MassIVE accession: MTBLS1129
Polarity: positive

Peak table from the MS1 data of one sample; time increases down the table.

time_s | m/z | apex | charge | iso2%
151 | 198.940 | 1.8e4 | - | -
151 | 231.908 | 1.1e4 | - | -
151 | 280.095 | 7.3e3 | - | -
151 | 229.144 | 4.6e3 | - | -
151 | 216.952 | 4.1e3 | - | -
151 | 585.373 | 1.3e4 | 1 | -
151 | 120.080 | 1.1e4 | - | -
151 | 380.222 | 8.8e3 | 2 | -
151 | 443.572 | 5.6e3 | 3 | -
151 | 293.192 | 4.5e3 | 2 | -
151 | 236.070 | 4.3e3 | - | -
151 | 597.307 | 4.2e3 | - | -
152 | 417.243 | 6.5e3 | - | -
152 | 541.207 | 3.6e3 | - | -
152 | 393.176 | 2.1e4 | - | -
152 | 517.910 | 1.8e4 | 3 | -
152 | 535.881 | 1.6e4 | 3 | -
152 | 784.344 | 1.5e4 | 2 | -
152 | 402.163 | 1.3e4 | 2 | -
152 | 402.415 | 1.1e4 | - | -
152 | 488.284 | 9.3e3 | 1 | -
152 | 776.357 | 8.9e3 | 1 | -
152 | 388.934 | 8.5e3 | 2 | -
152 | 400.134 | 8.5e3 | 2 | -
152 | 388.685 | 8.2e3 | - | -
152 | 617.320 | 7.5e3 | 1 | -
152 | 530.555 | 7.3e3 | 3 | -
152 | 393.427 | 7.1e3 | - | -
152 | 383.190 | 7.1e3 | - | -
152 | 389.182 | 6.2e3 | - | -
152 | 803.314 | 5.8e3 | 2 | -
152 | 548.529 | 5.6e3 | - | -
152 | 528.556 | 5.0e3 | 3 | -
152 | 444.247 | 4.6e3 | - | -
152 | 795.331 | 4.4e3 | 2 | -
152 | 146.059 | 3.9e3 | - | -
152 | 398.418 | 3.9e3 | - | -
152 | 543.207 | 3.7e3 | 1 | -
152 | 622.290 | 3.6e3 | - | -
152 | 314.342 | 3.5e3 | - | -
152 | 504.582 | 3.5e3 | - | -
152 | 521.265 | 7.2e3 | - | -
152 | 761.309 | 6.2e3 | 1 | -
152 | 304.819 | 4.9e3 | 3 | -
152 | 396.670 | 3.9e3 | - | -
153 | 560.257 | 1.6e4 | 3 | -
153 | 409.521 | 1.3e4 | 3 | -
153 | 263.138 | 7.1e3 | - | -
153 | 307.393 | 6.4e3 | - | -
153 | 613.778 | 6.0e3 | 2 | -
153 | 397.873 | 5.8e3 | - | -
153 | 839.875 | 5.6e3 | 2 | -
153 | 456.726 | 4.9e3 | - | -
153 | 307.644 | 4.2e3 | - | -
153 | 405.221 | 4.1e3 | 3 | -
153 | 264.184 | 3.9e3 | - | -
153 | 820.900 | 1.3e4 | 2 | -
153 | 130.158 | 1.2e4 | - | -
153 | 437.754 | 8.4e3 | 2 | -
153 | 547.280 | 6.1e3 | 3 | -
153 | 588.778 | 5.6e3 | - | -
153 | 588.525 | 5.2e3 | 2 | -
153 | 831.886 | 3.6e3 | 2 | -
153 | 327.200 | 2.2e4 | 1 | -
153 | 344.227 | 1.6e4 | 1 | -
153 | 471.219 | 5.4e3 | - | -
153 | 507.280 | 4.6e3 | 2 | -
153 | 365.156 | 4.2e3 | - | -
154 | 653.322 | 1.3e4 | - | -
154 | 464.844 | 6.4e3 | - | -
154 | 580.803 | 4.8e3 | - | -
154 | 255.942 | 1.2e4 | - | -
154 | 547.760 | 1.1e4 | 2 | -
154 | 328.650 | 9.6e3 | - | -
154 | 372.220 | 7.5e3 | 2 | -
154 | 618.345 | 7.2e3 | - | -
154 | 381.672 | 6.2e3 | - | -
154 | 346.139 | 5.9e3 | - | -
154 | 528.770 | 5.5e3 | 2 | -
154 | 465.246 | 5.4e3 | - | -
154 | 378.161 | 4.3e3 | 3 | -
154 | 218.974 | 4.2e3 | - | -
155 | 695.356 | 7.4e3 | 2 | -
155 | 118.122 | 4.9e3 | - | -
155 | 374.205 | 4.8e3 | - | -
155 | 476.559 | 4.7e3 | - | -
155 | 340.821 | 4.5e3 | - | -
155 | 236.070 | 3.9e3 | - | -
155 | 491.751 | 1.7e4 | 2 | -
155 | 581.337 | 5.2e3 | - | -
155 | 526.047 | 4.3e3 | 2 | -
155 | 129.978 | 3.8e3 | - | -
155 | 559.355 | 2.4e4 | 1 | -
155 | 472.288 | 7.5e3 | - | -
155 | 299.154 | 3.7e3 | - | -
156 | 583.277 | 1.8e4 | 2 | -
156 | 246.170 | 1.4e4 | - | -
156 | 255.945 | 1.2e4 | - | -
156 | 471.598 | 7.2e3 | 3 | -
156 | 386.734 | 6.4e3 | - | -
156 | 401.832 | 6.3e3 | 3 | -
156 | 480.772 | 6.0e3 | 2 | -
156 | 345.200 | 5.6e3 | - | -
156 | 545.291 | 3.6e3 | - | -
156 | 554.288 | 2.0e4 | - | -
156 | 456.233 | 1.1e4 | 2 | -
156 | 382.510 | 4.1e3 | - | -
156 | 555.282 | 4.1e3 | - | -
156 | 452.730 | 2.2e4 | 2 | -
156 | 660.774 | 1.0e4 | - | -
156 | 770.733 | 8.5e3 | - | -
156 | 715.643 | 7.9e3 | - | -
156 | 770.568 | 7.5e3 | 3 | -
156 | 660.631 | 7.5e3 | - | -
156 | 661.068 | 5.9e3 | - | -
156 | 679.067 | 5.7e3 | - | -
156 | 314.807 | 5.7e3 | 3 | -
156 | 394.852 | 4.7e3 | - | -
156 | 715.783 | 4.7e3 | - | -
156 | 694.787 | 3.8e3 | - | -
156 | 578.429 | 3.8e3 | - | -
156 | 710.505 | 2.6e4 | - | -
156 | 621.573 | 2.5e4 | - | -
156 | 621.195 | 2.1e4 | 2 | -
156 | 993.506 | 1.9e4 | - | -
156 | 993.704 | 1.8e4 | - | -
156 | 827.754 | 1.8e4 | - | -
156 | 828.756 | 1.5e4 | - | -
156 | 834.410 | 1.4e4 | 3 | -
156 | 671.780 | 1.4e4 | 2 | -
156 | 993.904 | 1.3e4 | - | -
156 | 993.305 | 1.3e4 | - | -
156 | 834.245 | 1.1e4 | 3 | -
156 | 715.498 | 1.0e4 | - | -
156 | 994.104 | 9.2e3 | - | -
156 | 660.922 | 8.7e3 | - | -
156 | 621.072 | 8.5e3 | 1 | -
156 | 715.213 | 7.9e3 | - | -
156 | 621.819 | 7.8e3 | - | -
156 | 679.211 | 5.7e3 | - | -
156 | 695.076 | 5.1e3 | - | -
156 | 678.922 | 5.1e3 | - | -
156 | 792.077 | 4.8e3 | - | -
156 | 694.927 | 4.7e3 | - | -
156 | 691.356 | 4.5e3 | 1 | -
156 | 621.948 | 4.1e3 | - | -
156 | 771.065 | 3.8e3 | - | -
156 | 305.157 | 3.8e3 | - | -
156 | 834.078 | 3.8e3 | - | -
156 | 791.905 | 3.8e3 | - | -
156 | 840.734 | 3.8e3 | - | -
156 | 578.302 | 3.8e3 | - | -
156 | 831.747 | 3.6e3 | 3 | -
156 | 619.197 | 3.6e3 | - | -
156 | 695.216 | 3.5e3 | - | -
156 | 715.927 | 3.4e3 | - | -
157 | 573.756 | 1.2e4 | - | -
157 | 715.356 | 1.1e4 | - | -
157 | 443.755 | 9.3e3 | 2 | -
157 | 357.177 | 7.6e3 | 3 | -
157 | 395.492 | 7.0e3 | 3 | -
157 | 663.792 | 6.3e3 | - | -
157 | 336.395 | 5.1e3 | - | -
157 | 435.540 | 4.6e3 | 3 | -
157 | 690.747 | 4.2e3 | - | -
157 | 679.351 | 4.2e3 | - | -
157 | 397.888 | 1.5e4 | 3 | -
157 | 399.523 | 1.2e4 | 3 | -
157 | 624.307 | 9.2e3 | 2 | -
157 | 429.243 | 8.6e3 | - | -
157 | 443.749 | 8.6e3 | - | -
157 | 460.837 | 8.5e3 | 3 | -
157 | 312.656 | 6.5e3 | - | -
157 | 494.951 | 6.5e3 | 3 | -
157 | 763.347 | 5.4e3 | - | -
157 | 535.260 | 5.0e3 | 2 | -
157 | 616.320 | 4.2e3 | 2 | -
157 | 299.894 | 3.8e3 | - | -
157 | 429.740 | 3.7e3 | - | -
157 | 416.541 | 1.6e4 | 3 | -
157 | 279.092 | 7.1e3 | 1 | -
157 | 609.277 | 7.0e3 | 2 | -
157 | 409.215 | 6.1e3 | 2 | -
157 | 618.787 | 4.7e3 | - | -
157 | 373.217 | 4.4e3 | - | -
157 | 312.908 | 4.2e3 | - | -
157 | 538.289 | 3.4e3 | - | -
158 | 442.591 | 2.1e4 | 3 | -
158 | 336.245 | 1.0e4 | 2 | -
158 | 574.696 | 5.9e3 | - | -
158 | 637.786 | 5.6e3 | 2 | -
158 | 575.340 | 5.1e3 | 2 | -
158 | 498.781 | 4.9e3 | - | -
158 | 677.804 | 4.5e3 | 2 | -
158 | 498.527 | 4.5e3 | 2 | -
158 | 508.273 | 3.9e3 | - | -
158 | 664.702 | 3.5e3 | - | -
158 | 343.233 | 9.6e3 | 2 | -
158 | 285.203 | 9.1e3 | - | -
158 | 508.772 | 8.5e3 | 2 | -
